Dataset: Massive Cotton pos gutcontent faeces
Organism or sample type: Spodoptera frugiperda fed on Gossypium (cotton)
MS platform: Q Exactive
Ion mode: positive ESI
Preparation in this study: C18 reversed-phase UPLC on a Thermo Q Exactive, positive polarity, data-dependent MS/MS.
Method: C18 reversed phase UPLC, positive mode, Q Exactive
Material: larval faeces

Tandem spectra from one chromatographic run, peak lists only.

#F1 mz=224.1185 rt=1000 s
69.0705 2
72.9377 3
96.9381 2
97.9692 9
102.9484 3
113.9640 29
114.9484 6
131.9744 3
132.9589 3
137.9642 26
138.9719 6
141.9351 6
141.9587 37
153.0820 3
153.9592 11
154.9904 3
155.9748 55
156.9827 32
159.9459 22
159.9692 23
162.0871 7
168.0872 3
174.9930 8
177.9564 38
178.9908 10
179.9988 3
182.9618 13
182.9853 12
183.0923 5
200.9724 100

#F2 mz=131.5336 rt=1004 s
59.8993 3
78.9995 28
88.0048 100
97.0099 11
100.0144 4
111.0205 8
115.9643 18
116.9724 4

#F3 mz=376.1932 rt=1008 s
237.0573 3
331.1354 6
333.1511 19
335.1666 100
376.1935 11

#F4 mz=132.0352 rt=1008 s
78.9995 16
79.9972 4
88.0048 100
89.0025 69
96.0833 3
97.0099 14
97.9855 3
98.0075 10
100.0141 6
111.0206 18
112.0182 10
115.9642 13
116.9722 6
117.9600 8

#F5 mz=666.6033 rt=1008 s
121.0139 5
137.0086 21
153.0036 42
155.0192 21
171.0140 100
178.0350 3
194.0300 9
389.2900 3
391.3059 27
414.3229 4
625.5797 2
643.5876 31

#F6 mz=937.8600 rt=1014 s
179.0011 7
180.9803 7
192.9801 2
194.9961 16
196.9753 10
197.0116 26
198.9909 16
210.9907 16
212.9699 3
213.0065 37
214.9857 45
220.0277 3
222.0069 2
223.0270 3
229.0015 94
230.9808 7
231.0173 2
232.9964 7
236.0223 3
238.0019 3
247.0120 12
252.0175 6
435.2776 7
449.2933 5
937.8616 100

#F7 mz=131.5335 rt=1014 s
68.0476 3
72.0815 4
74.0515 3
78.9996 17
88.0048 100
97.0101 13
104.9106 3
111.0206 20
115.9643 11
116.9577 3
126.8420 3

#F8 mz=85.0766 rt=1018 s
57.0455 2
58.0295 4
58.0658 9
68.0502 18
85.0766 100

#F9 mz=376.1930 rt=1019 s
218.7642 2
237.0575 5
255.0678 2
331.1349 5
333.1507 26
335.1667 100
353.1771 5
376.1934 12

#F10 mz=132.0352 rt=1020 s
59.9587 3
64.9598 2
78.9996 13
79.9972 9
83.0483 4
88.0048 100
89.0026 78
97.0100 13
98.0078 15
100.0145 5
105.9220 2
111.0206 17
112.0183 13
115.9643 16
116.9722 11
117.9597 8
127.0343 3

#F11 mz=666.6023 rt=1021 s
121.0139 4
137.0086 19
153.0034 43
155.0191 20
171.0139 100
178.0355 5
194.0301 10
200.0641 2
386.4121 2
389.2901 5
391.3059 36
407.3005 3
414.3207 4
625.5767 3
643.5868 35

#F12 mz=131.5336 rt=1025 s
50.0510 3
59.0506 3
72.0363 3
78.9995 24
88.0048 100
97.0100 8
111.0206 13
112.9244 3
115.9642 15

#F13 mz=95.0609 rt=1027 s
54.0346 21
67.0548 13
68.0501 42
78.0344 10
95.0609 100

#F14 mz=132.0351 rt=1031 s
78.9996 16
79.9972 8
82.0530 4
86.0018 3
87.0929 3
88.0048 100
89.0025 73
97.0101 19
98.0077 9
100.0143 10
109.0154 3
111.0206 20
112.0184 16
115.9643 15
116.9721 10
117.9596 8
118.9675 4

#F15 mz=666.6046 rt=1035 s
121.0139 4
137.0087 21
153.0036 48
155.0193 28
156.9983 2
162.0404 4
171.0140 100
178.0356 4
194.0300 8
391.3059 31
414.3231 5
439.0821 3
447.4815 3
643.5872 35

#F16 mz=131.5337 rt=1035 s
59.0631 4
71.0506 4
78.9995 23
88.0048 100
97.0099 10
111.0203 5
115.9643 10
116.9720 5

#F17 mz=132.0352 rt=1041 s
56.0320 3
70.9919 3
78.9995 16
79.9972 15
82.0530 5
88.0048 100
89.0025 69
91.0089 4
97.0100 20
98.0078 10
100.0143 6
111.0207 23
112.0184 20
115.9641 13
116.9721 8
117.9599 8

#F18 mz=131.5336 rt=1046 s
51.8988 3
51.9933 3
67.0636 3
77.9296 3
78.9996 40
88.0048 100
97.0099 10
100.0142 8
111.0206 8
115.9642 16

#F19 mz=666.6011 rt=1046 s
93.1114 2
121.0138 8
137.0085 20
153.0035 47
155.0190 25
171.0139 100
178.0348 5
194.0302 9
389.2915 5
391.3060 33
407.2982 3
414.3232 5
643.5880 30

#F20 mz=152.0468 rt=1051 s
69.9942 3
78.9996 24
88.0048 100
91.0093 3
97.0101 12
100.0144 7
109.0765 3
111.0206 77
111.0920 3
115.9644 14
116.9723 3
133.9748 8
138.9801 10
139.9882 2

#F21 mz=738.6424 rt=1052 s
73.0474 4
193.0531 7
209.0480 100
211.0633 3
461.3294 26
463.3456 3
715.6271 20

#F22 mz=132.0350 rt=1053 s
78.9995 17
79.9972 11
88.0048 100
89.0025 78
97.0100 16
98.0077 10
100.0143 8
105.9132 2
111.0206 13
112.0182 9
115.9644 10
116.9722 5
117.9598 7

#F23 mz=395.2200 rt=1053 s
116.9722 20
116.9849 10
131.0001 11
143.0000 7
145.0158 17
153.0208 8
155.0366 7
156.9793 8
157.0155 6
158.9951 33
167.0364 10
170.9952 23
173.0109 48
174.9901 40
177.0060 31
181.0521 11
185.0109 25
187.0267 18
189.0057 50
191.0213 9
195.0678 11
199.0261 15
200.0217 6
203.0214 19
209.0832 13
213.0409 8
214.0370 5
215.0573 5
216.9825 8
243.0896 6
279.1094 5
313.1674 52
331.1776 100
349.1886 64
354.1935 34
372.2044 11

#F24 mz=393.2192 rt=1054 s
307.1354 15
309.1512 30
311.1667 34
327.1617 9
329.1773 100
347.1880 26
350.1784 4
352.1931 25
370.2032 3
393.2211 3

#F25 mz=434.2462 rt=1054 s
307.1356 8
309.1512 23
311.1666 36
327.1615 7
329.1772 100
347.1878 24
352.1932 32
370.2038 4
393.2203 5

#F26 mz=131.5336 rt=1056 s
78.9997 24
88.0048 100
97.0098 4
111.0207 7
115.9642 14
128.9316 5

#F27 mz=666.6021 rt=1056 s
121.0138 5
137.0085 21
153.0035 44
155.0191 23
162.0404 2
171.0139 100
178.0352 4
194.0300 9
389.2902 4
391.3058 36
407.3016 2
414.3217 6
625.5742 4
643.5874 37

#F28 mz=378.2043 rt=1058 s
131.0003 12
143.0002 8
145.0157 6
153.0208 7
156.9794 6
157.0159 8
167.0365 12
170.9950 35
171.0314 6
174.9900 39
181.0522 18
185.0108 63
185.0469 5
189.0056 93
195.0678 17
199.0263 40
203.0211 49
209.0834 10
212.0217 17
213.0420 18
217.0368 11
223.0988 11
225.0418 6
226.0374 11
227.0576 10
233.0835 5
235.0990 7
237.1138 8
239.0578 8
241.0732 13
269.1046 6
297.1355 8
335.1512 12
337.1670 35
339.1828 100
357.1937 13

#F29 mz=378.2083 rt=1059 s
237.0571 3
257.0828 2
333.1506 9
335.1664 40
337.1820 100
353.1768 3
355.1926 44
376.1925 4
378.2086 25

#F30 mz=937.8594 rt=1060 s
164.9856 2
179.0012 6
180.9804 8
192.9801 2
194.9961 15
196.9754 10
197.0117 26
198.9909 16
210.9909 17
212.9702 3
213.0065 37
214.9858 43
220.0277 3
222.0074 2
223.0274 3
229.0016 89
230.9809 7
232.9964 7
236.0227 4
238.0019 3
247.0121 9
248.9914 2
252.0172 6
435.2777 6
449.2935 5
451.2725 2
937.8618 100
